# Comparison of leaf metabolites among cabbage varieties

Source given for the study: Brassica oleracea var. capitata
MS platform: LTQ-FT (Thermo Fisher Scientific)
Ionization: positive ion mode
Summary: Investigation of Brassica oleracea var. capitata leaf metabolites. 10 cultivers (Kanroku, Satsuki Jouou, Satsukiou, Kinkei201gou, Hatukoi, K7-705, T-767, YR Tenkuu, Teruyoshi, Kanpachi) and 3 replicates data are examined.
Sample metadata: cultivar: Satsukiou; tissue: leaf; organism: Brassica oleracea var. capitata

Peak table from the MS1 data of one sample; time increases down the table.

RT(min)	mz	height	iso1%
23.03	355.149	2.8e4	-
23.03	324.131	9.3e3	-
23.06	320.106	1.1e4	-
23.06	1118.796	7.0e3	-
23.09	382.029	2.1e4	-
23.09	249.206	1.7e4	-
23.09	142.097	1.3e4	-
23.09	818.397	9.4e3	-
23.09	1124.593	5.4e3	-
23.12	355.150	3.0e4	-
23.12	376.020	6.6e3	-
23.12	1119.768	6.0e3	-
23.15	224.185	1.7e4	-
23.15	812.418	1.6e4	-
23.19	381.035	2.6e4	-
23.24	391.042	3.7e4	-
23.24	236.177	6.2e3	-
23.27	1121.732	1.5e4	-
23.30	532.183	2.4e4	-
23.30	532.166	2.3e4	-
23.30	336.106	2.3e4	-
23.30	1188.031	1.7e4	-
23.30	391.035	1.6e4	-
23.33	408.071	2.9e4	-
23.33	1363.512	2.3e4	90
23.33	610.305	9.0e3	-
23.33	810.848	4.9e3	-
23.36	224.185	1.6e4	-
23.36	309.997	1.5e4	-
23.36	999.318	1.3e4	-
23.36	223.422	1.1e4	-
23.39	944.382	3.3e4	-
23.39	353.131	2.1e4	-
23.39	353.126	1.3e4	-
23.43	382.029	2.3e4	-
23.43	195.087	7.7e3	-
23.47	526.142	4.6e4	-
23.47	376.042	4.3e4	-
23.47	308.000	1.4e4	-
23.47	379.043	7.1e3	-
